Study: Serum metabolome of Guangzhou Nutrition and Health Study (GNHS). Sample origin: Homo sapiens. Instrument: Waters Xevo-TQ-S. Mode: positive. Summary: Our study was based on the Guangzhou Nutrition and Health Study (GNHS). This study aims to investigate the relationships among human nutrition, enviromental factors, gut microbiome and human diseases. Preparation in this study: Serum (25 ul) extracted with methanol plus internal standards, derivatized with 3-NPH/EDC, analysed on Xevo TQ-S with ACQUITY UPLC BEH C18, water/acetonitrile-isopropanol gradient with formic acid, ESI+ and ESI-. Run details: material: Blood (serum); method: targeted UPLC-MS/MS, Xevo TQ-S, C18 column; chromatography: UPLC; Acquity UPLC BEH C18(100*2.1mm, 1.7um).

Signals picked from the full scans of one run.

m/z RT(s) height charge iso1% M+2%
451.300 543 7.5e4 - - -
538.200 547 6.9e3 - - -
538.080 548 5.1e4 - - -
451.300 552 2.6e4 - - -
563.200 555 3.9e3 - - -
538.080 558 6.2e3 - - -
451.300 559 8.9e6 - - -
401.100 560 4.2e5 - - -
387.100 561 1.5e5 - - -
583.200 562 7.9e3 - - -
538.080 563 3.5e3 - - -
451.300 572 1.6e4 - - -
435.100 572 9.5e3 - - -
538.200 577 7.7e3 - - -
538.080 578 1.2e4 - - -
507.200 579 1.7e4 - - -
451.300 579 4.3e3 - - -
451.300 586 4.1e3 - - -
538.080 588 2.3e3 - - -
507.200 591 7.7e3 - - -
387.100 593 9.7e3 - - -
401.100 595 2.8e6 - - -
479.300 597 3.1e4 - - -
507.200 598 8.2e3 - - -
401.100 601 3.7e7 - - -
387.100 601 1.6e4 - - -
435.100 602 2.4e5 - - -
538.080 603 8.4e3 - - -
538.080 609 1.3e4 - - -
387.100 612 1.0e4 - - -
479.300 613 1.2e5 - - -
561.200 613 1.6e3 - - -
535.200 614 3.8e3 - - -
479.300 616 8.6e4 - - -
507.200 617 8.8e3 - - -
435.100 617 4.6e3 - - -
451.300 618 9.0e3 - - -
479.300 620 3.5e4 - - -
538.080 620 2.2e4 - - -
263.100 621 1.7e4 - - -
479.300 624 3.4e6 - - -
507.200 626 1.0e4 - - -
401.100 629 1.4e5 - - -
538.080 630 4.8e4 - - -
535.200 630 3.2e3 - - -
387.100 633 5.4e5 - - -
561.200 633 2.5e4 - - -
563.200 634 7.4e3 - - -
451.300 635 4.5e3 - - -
479.300 636 9.7e3 - - -
263.100 636 5.4e3 - - -
538.080 637 5.7e4 - - -
401.100 637 4.6e4 - - -
257.100 639 2.4e5 - - -
583.200 639 9.9e3 - - -
507.200 640 9.7e4 - - -
538.080 642 1.4e4 - - -
535.200 642 5.1e3 - - -
561.200 643 3.8e3 - - -
257.100 645 1.4e4 - - -
538.080 648 2.7e4 - - -
451.300 650 4.7e4 - - -
401.100 651 4.3e6 - - -
507.200 652 8.4e4 - - -
257.100 652 2.8e4 - - -
538.080 653 2.3e4 - - -
451.300 655 1.4e4 - - -
401.100 655 2.8e6 - - -
559.200 656 7.4e3 - - -
263.100 656 4.4e3 - - -
507.200 657 9.0e5 - - -
583.200 657 4.6e3 - - -
257.100 663 8.0e3 - - -
559.200 663 7.6e3 - - -
535.200 664 1.4e4 - - -
387.100 664 7.0e3 - - -
451.300 665 2.0e4 - - -
507.200 665 5.8e3 - - -
583.200 668 2.0e5 - - -
257.100 668 5.2e3 - - -
559.200 670 3.3e6 - - -
561.200 670 1.4e5 - - -
507.200 671 5.9e3 - - -
451.300 672 9.6e3 - - -
435.100 674 8.1e3 - - -
507.200 678 6.8e3 - - -
559.200 679 9.0e4 - - -
479.300 680 5.8e3 - - -
451.300 680 7.3e3 - - -
583.200 681 2.0e4 - - -
538.200 681 1.4e7 - - -
535.200 681 3.3e6 - - -
257.100 681 6.5e3 - - -
401.100 682 1.0e4 - - -
479.300 684 9.6e3 - - -
563.200 684 1.2e5 - - -
561.200 684 3.7e6 - - -
559.200 684 4.4e4 - - -
257.100 685 3.3e3 - - -
583.200 685 1.2e4 - - -
